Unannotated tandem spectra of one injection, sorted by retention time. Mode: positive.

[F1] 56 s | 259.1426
mass_to_charge = [84.0796,90.9776,108.0430,112.1096,115.0847,133.0064,158.0204,175.9149,187.1434,209.7856]
i = [999,321,339,527,295,449,189,368,402,51]

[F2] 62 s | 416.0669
mass_to_charge = [104.1062,132.1582,221.0156,280.0885,282.0876,301.7665,348.0847]
i = [999,140,792,400,183,384,206]

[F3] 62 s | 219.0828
mass_to_charge = [62.9812,63.0228,82.9454,82.9716,82.9838,87.9950,177.0586,177.0943]
i = [488,38,999,89,68,330,326,24]

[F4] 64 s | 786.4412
mass_to_charge = [80.9478,208.8912,550.6077,552.5927,556.5999,660.8094,666.5080,670.5047,672.5625,730.4686]
i = [999,380,152,404,99,144,154,264,213,181]

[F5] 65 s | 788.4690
mass_to_charge = [544.6107,546.6216,548.6149,552.5994,604.5726,606.5654,670.5132,672.5481,728.5330,782.4194]
i = [686,481,679,646,999,360,681,489,718,470]

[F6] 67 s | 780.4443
mass_to_charge = [80.9476,314.7798,430.6989,546.6143,548.6072,606.5676,608.5684,664.5317,722.4810,724.4780]
i = [387,263,493,806,999,214,520,289,313,312]

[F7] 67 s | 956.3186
mass_to_charge = [80.9480,376.8326,660.9972,662.9066,664.5267,666.5215,778.4429,780.4409,782.4374,842.7861]
i = [817,85,96,75,204,273,166,678,999,114]

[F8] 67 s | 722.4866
mass_to_charge = [80.9473,254.8213,256.8180,370.0872,372.7446,376.7240,430.6987,432.6960,490.6501,604.5625]
i = [580,190,434,159,243,234,128,163,999,227]

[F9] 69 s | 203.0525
mass_to_charge = [72.0796,72.0965,112.1102,181.2356]
i = [999,173,474,304]

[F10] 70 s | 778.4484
mass_to_charge = [254.8206,314.7735,372.7383,488.6555,546.6205,548.6044,604.5669,606.5610,662.5283,664.5229]
i = [137,291,141,157,145,999,141,164,236,810]

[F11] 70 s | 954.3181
mass_to_charge = [80.9476,138.9063,607.1566,717.2519,778.4446,780.4387,781.4378,782.4484,840.4084,887.3914]
i = [337,301,85,101,383,999,89,285,82,95]

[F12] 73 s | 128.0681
mass_to_charge = [72.0759,82.0637,82.0723,83.0594,83.8807,84.0419,112.1000,112.1491]
i = [35,283,157,494,120,39,999,58]

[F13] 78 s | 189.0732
mass_to_charge = [62.0606,98.0950,128.1061,178.9147,189.0720]
i = [999,704,267,27,654]

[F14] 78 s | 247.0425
mass_to_charge = [192.0204,221.2362,229.0300,229.0919]
i = [107,68,999,68]

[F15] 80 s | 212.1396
mass_to_charge = [71.0608,71.0977,98.9158,98.9419,98.9703,142.0852,150.0883,153.0652,169.0981,194.1208]
i = [815,32,657,88,23,999,394,86,180,50]

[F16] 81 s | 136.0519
mass_to_charge = [80.9481,94.0632,94.1124,119.0357]
i = [999,452,26,151]

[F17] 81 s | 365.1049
mass_to_charge = [225.8837,265.0781,345.8168,345.8386,365.1064]
i = [251,788,317,140,999]

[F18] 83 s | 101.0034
mass_to_charge = [60.0805,69.0917,83.0476]
i = [999,35,352]

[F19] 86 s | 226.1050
mass_to_charge = [70.0654,70.0889,108.1483,113.0684,113.0920]
i = [999,79,130,334,45]

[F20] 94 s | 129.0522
mass_to_charge = [70.0649,90.0563,90.0830,90.1080,90.9020,109.0406,112.1078]
i = [999,704,77,35,568,194,648]

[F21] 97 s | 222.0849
mass_to_charge = [122.0763,150.0263,163.0834,163.1525,164.9190,165.1015,179.0595]
i = [894,894,999,55,212,125,328]

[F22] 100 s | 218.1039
mass_to_charge = [74.0599,97.0283,129.1366,132.0643,132.1501,146.0797,146.1324,146.1475,191.0657,218.1031]
i = [114,93,108,255,20,407,23,24,16,999]

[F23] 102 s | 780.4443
mass_to_charge = [256.8192,372.7344,432.6781,490.6507,544.8062,548.6067,550.6034,606.5699,664.5276,666.5312]
i = [284,318,364,360,462,871,260,498,999,602]

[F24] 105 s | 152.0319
mass_to_charge = [77.0372,83.0597,83.0884,95.0592,95.0869,95.1125,95.1243,137.0710]
i = [584,655,59,999,99,41,47,544]

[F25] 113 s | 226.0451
mass_to_charge = [60.8866,70.0628,70.0959,84.0799,89.0409,89.0776,121.0736,123.0421,169.0992,169.2125]
i = [81,999,57,774,705,53,192,418,46,45]

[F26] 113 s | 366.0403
mass_to_charge = [72.0795,80.9480,82.9450,85.0991,112.0682,132.9850,175.0151,184.9781,192.0262,250.8047]
i = [278,999,192,719,123,190,289,519,500,155]

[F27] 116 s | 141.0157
mass_to_charge = [80.9477,80.9835,85.9444]
i = [999,39,124]

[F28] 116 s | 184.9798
mass_to_charge = [68.9939,71.0498,95.0583,100.0558,126.0054,126.0310,128.9899,134.0744,140.8766,157.0796]
i = [477,988,156,66,866,105,54,387,143,999]

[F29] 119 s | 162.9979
mass_to_charge = [62.9809,91.0554,91.0793,95.0487,104.0235,119.0501,122.0952,123.0419,124.1082,146.9989]
i = [999,561,73,853,196,811,255,193,94,148]

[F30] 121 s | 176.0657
mass_to_charge = [70.0699,97.0408,107.9052,107.9306,117.0744,130.0632,130.1130,134.0455,134.0929,134.1096]
i = [134,154,486,31,687,999,51,658,229,74]

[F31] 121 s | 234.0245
mass_to_charge = [95.0589,146.0605,148.9070,153.9415,166.0636,176.0666,176.1164,227.8928]
i = [353,197,87,26,60,999,35,27]

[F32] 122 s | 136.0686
mass_to_charge = [80.9481,88.0651,91.0532,91.0860,91.1027,93.1295,96.9654,119.0326]
i = [469,30,999,67,21,34,41,323]

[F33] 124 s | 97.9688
mass_to_charge = [62.9628,62.9829,80.9727,81.0211]
i = [653,59,999,29]

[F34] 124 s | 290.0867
mass_to_charge = [86.0936,130.0510,144.0611,159.0275,160.1327,161.0266,164.9240,169.8965,176.0636,255.1765]
i = [488,245,137,827,225,120,355,131,999,174]

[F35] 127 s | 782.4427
mass_to_charge = [82.9442,430.6938,490.6501,548.6133,550.6033,601.7427,608.5656,609.8239,621.9236,666.5168]
i = [550,396,337,366,233,249,999,242,234,294]

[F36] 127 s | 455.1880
mass_to_charge = [115.8813,168.9641,188.0636,222.8881,222.9318,279.0808,330.8586,361.9799,363.4089,455.1820]
i = [302,695,900,879,66,417,66,999,84,698]

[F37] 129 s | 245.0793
mass_to_charge = [94.0666,105.4760,128.7016,210.8477,215.6104]
i = [999,198,194,639,84]

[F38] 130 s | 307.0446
mass_to_charge = [89.0785,113.0329,131.0410,140.0145,141.0877,162.0189,163.0574,192.0374,243.0254,252.0585]
i = [129,790,327,281,753,380,999,202,331,387]

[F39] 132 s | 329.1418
mass_to_charge = [80.9470,81.0398,81.1024,89.0794,89.1030,176.0616,176.0966,178.0504,214.2584,271.7596]
i = [274,43,137,831,102,999,36,44,229,137]

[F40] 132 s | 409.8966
mass_to_charge = [130.8775,135.9768,176.0650,176.1281,177.8414,177.8646,227.1899,294.7426,334.8192,408.0281]
i = [223,33,999,78,89,28,83,123,78,117]

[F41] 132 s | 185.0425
mass_to_charge = [80.9466,91.0575,96.9603,97.9696,98.9606,99.0019,99.9604,99.9931,100.0036,155.0981]
i = [451,273,509,546,999,84,767,88,70,255]

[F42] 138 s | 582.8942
mass_to_charge = [176.0630,198.8607,234.0251,293.9796,345.1142,418.8374,433.4883,465.5476,466.6696,582.8982]
i = [999,228,491,759,426,117,49,87,154,278]

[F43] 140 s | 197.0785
mass_to_charge = [80.9451,84.1095,101.0886,110.9697,120.9518,129.0344,138.9614,139.0117,150.9629,152.0598]
i = [407,216,180,61,216,549,999,78,361,272]

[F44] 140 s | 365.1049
mass_to_charge = [68.0302,82.9448,82.9762,94.0132,110.0701,142.9483,169.1472,190.8487,210.2351,228.9707]
i = [125,999,65,102,602,141,98,125,103,120]

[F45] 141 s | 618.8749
mass_to_charge = [80.9478,97.0275,136.0630,169.1309,302.0109,360.7703,448.1935,504.0798,550.5821,552.2600]
i = [999,183,129,233,331,297,238,189,308,138]

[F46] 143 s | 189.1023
mass_to_charge = [80.0687,97.9925,104.1378,106.0851,124.0747,160.0742,160.1330]
i = [198,540,72,337,698,999,38]

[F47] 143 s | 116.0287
mass_to_charge = [65.0392,65.0718,70.0641,72.0798,75.0258,76.0364,91.0561,92.0483,92.0815]
i = [999,49,712,899,304,85,676,501,38]

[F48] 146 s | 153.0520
mass_to_charge = [67.9335,67.9599,71.9292,71.9578,82.0516,110.0697,110.0915]
i = [999,64,687,45,188,452,98]

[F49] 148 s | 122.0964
mass_to_charge = [80.0481,81.9364,81.9671,82.0281,122.0944]
i = [586,725,57,183,999]

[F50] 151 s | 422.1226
mass_to_charge = [80.9469,158.9604,252.9697,270.3224,306.7664,318.8654,327.8911,350.6785,362.8405,389.1739]
i = [999,598,947,405,519,508,240,239,592,770]

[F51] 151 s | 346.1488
mass_to_charge = [82.9437,86.0973,136.0612,136.1089,145.0826,178.8868,204.0872,207.8752,251.2018,304.8734]
i = [135,272,999,46,260,47,340,96,39,302]

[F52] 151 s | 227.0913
mass_to_charge = [88.9725,113.9634,114.0036,127.9250,148.9100,155.9736,156.0086,156.0326,171.0406,189.0135]
i = [34,999,67,43,445,723,47,32,278,203]

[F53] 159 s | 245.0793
mass_to_charge = [102.0928,124.0860,130.0860,136.0593,136.0831,136.1024,206.8092,226.9241,227.0709,239.8744]
i = [379,382,478,760,80,40,255,999,61,92]

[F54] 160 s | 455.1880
mass_to_charge = [192.8434,196.9075,372.7672,409.6888,455.1868]
i = [999,85,120,54,97]

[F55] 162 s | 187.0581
mass_to_charge = [84.9578,86.9413,86.9621,100.9552,103.0003,103.9560,116.9956,120.9424,142.0309,142.1217]
i = [597,837,109,941,999,177,678,967,418,227]

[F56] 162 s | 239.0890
mass_to_charge = [68.0491,68.0878,73.0008,109.9884,110.0105,149.8442,165.0387,193.0371,198.9353,206.8986]
i = [999,54,146,933,164,61,155,781,601,267]

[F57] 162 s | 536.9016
mass_to_charge = [166.1579,242.7847,264.8530,296.9220,296.9977,312.0502,390.7527,449.7482,480.2669,480.3312]
i = [144,662,274,999,50,613,91,173,919,76]

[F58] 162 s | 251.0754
mass_to_charge = [69.0917,96.9704,116.9622,132.0394,143.1384,160.9878,161.0142,195.1138,195.1524,243.9974]
i = [92,127,177,397,378,331,270,999,125,70]

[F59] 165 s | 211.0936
mass_to_charge = [70.0658,80.9991,86.0219,120.9493,120.9714,138.9628,144.1364,166.1534,193.1295,194.0740]
i = [813,69,118,469,57,999,105,90,81,54]

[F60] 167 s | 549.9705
mass_to_charge = [77.0114,136.0615,214.2405,280.9584,378.8984,460.9870,491.2915,494.6952,531.9578,532.9570]
i = [732,596,203,219,327,326,284,355,999,267]

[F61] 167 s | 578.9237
mass_to_charge = [80.9477,136.0617,232.0787,442.9095,444.9224,523.6526,529.3870,542.8944,560.9156,561.9078]
i = [999,837,606,147,558,199,601,209,230,668]

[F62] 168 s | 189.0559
mass_to_charge = [73.0268,80.9462,86.0947,96.9993,104.9515,105.9640,107.9269,123.9168,123.9468,148.9073]
i = [654,432,575,898,216,725,126,999,161,133]

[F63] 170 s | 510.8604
mass_to_charge = [136.0617,259.9268,357.1031,365.3425,366.9524,367.2523,396.9011,445.7208,473.1933,510.8627]
i = [999,76,353,211,61,80,183,194,88,313]

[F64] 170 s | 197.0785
mass_to_charge = [87.0431,96.9600,102.9455,102.9932,118.0632,120.9520,147.0918,165.0643,172.0754,178.9071]
i = [171,999,991,67,901,716,305,166,448,752]

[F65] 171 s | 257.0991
mass_to_charge = [84.9582,96.0045,132.0202,138.9639,167.9164,172.8635,173.8944,198.8950,198.9293,200.9175]
i = [369,999,163,435,244,862,162,461,983,372]

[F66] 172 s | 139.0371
mass_to_charge = [60.9593,72.9585,84.9471,93.0441,93.9643,94.0483,97.9691,98.0113,100.9308,121.0381]
i = [96,73,73,66,132,38,999,47,304,82]

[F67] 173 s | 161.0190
mass_to_charge = [67.9975,68.0182,96.9591,104.9935,111.0084,120.9525,120.9832,121.0021,130.0070,155.0229]
i = [769,80,264,628,374,999,131,99,969,85]

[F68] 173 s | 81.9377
mass_to_charge = [81.5480,81.9382,81.9645,82.1499,82.1650]
i = [60,999,45,224,31]

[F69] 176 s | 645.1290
mass_to_charge = [209.0013,257.0754,387.0460,441.0479,511.3317,516.0906,564.9610,611.6594,621.9728,627.1199]
i = [549,515,999,339,372,390,348,367,595,498]

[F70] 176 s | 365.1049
mass_to_charge = [136.0627,137.0598,154.0426,177.0628,224.9157,238.8520,243.9071,294.8237,306.9011,365.1046]
i = [300,605,999,439,377,604,262,537,439,614]

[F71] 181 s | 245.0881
mass_to_charge = [84.9591,92.0694,92.0837,106.0833,109.9463,113.9083,136.0584,144.9166,225.8917,226.9215]
i = [597,999,292,614,777,452,317,351,261,530]

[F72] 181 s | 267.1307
mass_to_charge = [69.0322,80.0502,97.9678,136.0596,162.9077,212.9464,221.0310,223.2426,228.8915,267.1303]
i = [633,194,529,347,232,191,242,78,442,999]

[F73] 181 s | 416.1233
mass_to_charge = [128.0318,175.1081,184.0524,224.0463,240.0410,244.9232,257.0722,270.0533,271.0545,387.2202]
i = [998,547,999,652,264,611,715,954,901,725]

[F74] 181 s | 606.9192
mass_to_charge = [81.0867,136.0633,208.7941,218.8666,265.0005,368.7874,447.0323,553.6569,560.9126,561.4492]
i = [75,999,68,116,87,68,87,325,402,149]

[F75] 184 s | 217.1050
mass_to_charge = [72.0802,83.0491,84.9614,85.0294,85.9626,97.0229,136.9280,142.1210,198.9299,217.1061]
i = [992,371,421,999,554,295,353,470,297,439]

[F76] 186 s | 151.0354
mass_to_charge = [66.0183,67.9336,67.9592,68.9325,68.9831,69.0895,70.9790,110.0086,110.0967,111.0065]
i = [286,343,39,280,999,29,176,224,410,299]

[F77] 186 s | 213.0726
mass_to_charge = [70.9549,84.9596,96.9589,97.9695,118.9173,140.9150,148.9885,154.9752,161.9612,162.0410]
i = [215,221,391,999,259,597,535,597,154,105]

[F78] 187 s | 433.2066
mass_to_charge = [73.0835,82.9437,132.0197,155.0691,241.0036,267.8534,306.8122,336.3759,396.1526,398.8401]
i = [506,583,108,999,496,168,326,494,109,370]

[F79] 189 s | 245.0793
mass_to_charge = [67.0254,140.9850,141.0455,159.9977,186.9438,186.9703,198.9276,198.9860,206.0032,230.7853]
i = [566,840,52,190,688,139,999,56,130,162]

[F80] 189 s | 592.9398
mass_to_charge = [97.0261,136.0605,137.0643,425.8067,462.8803,522.6837,541.6603,560.9109,561.6221,577.9274]
i = [554,999,562,324,622,374,266,958,338,420]

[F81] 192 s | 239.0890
mass_to_charge = [135.0005,135.0125,136.0634,136.0906,139.9789,149.0678,167.1062,177.8930,221.0741,239.0886]
i = [146,47,694,136,453,722,298,272,999,268]

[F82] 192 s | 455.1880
mass_to_charge = [127.0866,137.0640,316.8646,327.0877,328.3210,329.9078,351.7093,378.7763,418.7965,455.1880]
i = [234,490,263,143,168,56,252,236,315,999]

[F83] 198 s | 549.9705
mass_to_charge = [136.0603,209.8791,356.8389,396.8999,435.6826,436.7546,456.7021,514.9479,515.2636,531.9611]
i = [999,229,278,147,312,216,391,246,268,465]

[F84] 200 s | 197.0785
mass_to_charge = [72.9371,81.0024,96.9605,114.0889,120.9501,132.0102,135.9330,138.9614,140.9520,150.9621]
i = [350,604,980,999,301,589,636,479,835,785]

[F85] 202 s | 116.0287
mass_to_charge = [68.0496,72.9331,72.9856,75.0005,75.0386]
i = [410,292,778,999,64]

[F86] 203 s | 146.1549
mass_to_charge = [64.9278,74.0945,100.9540,100.9818,103.1275,106.0049,106.0379]
i = [101,980,999,61,327,703,44]

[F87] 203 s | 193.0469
mass_to_charge = [67.9464,69.9507,85.9839,109.9597,111.0095,113.9394,124.9631,134.8926,151.0556,152.9034]
i = [994,999,477,682,479,760,547,807,649,991]

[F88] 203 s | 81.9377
mass_to_charge = [81.0275,81.9353,81.9853,82.0798]
i = [330,999,31,28]

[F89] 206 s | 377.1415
mass_to_charge = [71.0498,88.1028,92.9004,130.0514,136.0600,191.8716,231.0774,240.8795,309.8111,377.1400]
i = [375,197,509,230,440,479,285,451,185,999]

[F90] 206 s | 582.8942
mass_to_charge = [115.1048,198.7758,334.8194,414.3306,414.3895,424.0547,424.6895,501.7027,508.0324,548.8211]
i = [87,57,509,999,68,255,90,407,75,76]

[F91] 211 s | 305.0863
mass_to_charge = [72.8837,96.9595,173.0422,174.0453,178.0717,184.1170,227.8166,240.8510,248.8331,251.8766]
i = [56,93,999,79,107,64,127,53,67,87]

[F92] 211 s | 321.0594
mass_to_charge = [99.0536,118.9201,175.9003,177.0329,178.0810,189.0146,194.8583,200.0805,227.0820,281.2123]
i = [480,629,999,550,529,437,705,449,418,641]

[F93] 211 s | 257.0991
mass_to_charge = [110.9772,120.0790,175.9766,177.0128,186.9106,197.8862,198.9294,199.8863,203.0087,216.9374]
i = [308,253,712,255,709,405,999,490,264,217]

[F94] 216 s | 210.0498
mass_to_charge = [89.9051,98.0588,107.0355,122.9704,123.9658,124.9684,136.0623,138.9628,153.9767,162.0532]
i = [999,618,347,540,666,748,296,874,782,769]

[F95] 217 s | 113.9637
mass_to_charge = [65.0389,65.0563,67.9354,73.1074,74.9997,75.0213,75.0477,75.0693,80.9757]
i = [492,90,396,129,225,999,99,29,979]

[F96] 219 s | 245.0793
mass_to_charge = [76.9264,86.0948,117.9335,140.9163,140.9984,154.8915,157.1283,188.9032,205.9177,213.8686]
i = [346,999,512,282,283,182,138,304,448,463]

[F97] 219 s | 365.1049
mass_to_charge = [178.9577,199.0544,234.8671,305.8130,312.8195,312.8591,317.9131,330.0528,348.8648,365.1052]
i = [208,64,264,297,265,66,361,76,51,999]

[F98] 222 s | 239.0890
mass_to_charge = [72.0561,72.9391,110.0437,134.8760,134.8996,152.0547,160.8965,178.0689,186.0252,224.0156]
i = [983,186,908,999,182,897,548,731,509,572]

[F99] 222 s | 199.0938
mass_to_charge = [75.9425,76.0160,96.9606,97.0339,100.9435,102.0900,123.1220,129.9030,140.9586,141.0537]
i = [61,61,468,41,256,999,112,294,217,67]

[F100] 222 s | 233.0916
mass_to_charge = [69.0698,84.9603,107.9323,118.9211,137.0644,154.8675,175.9182,191.9410,198.9326,216.0230]
i = [516,168,301,355,410,205,254,395,161,999]

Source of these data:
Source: Homo sapiens
Mass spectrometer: 6540 Q-TOF LC/MS
Material: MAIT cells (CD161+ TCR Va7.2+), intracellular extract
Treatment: IL-12/IL-18 cytokines
Time: 16 h
Study: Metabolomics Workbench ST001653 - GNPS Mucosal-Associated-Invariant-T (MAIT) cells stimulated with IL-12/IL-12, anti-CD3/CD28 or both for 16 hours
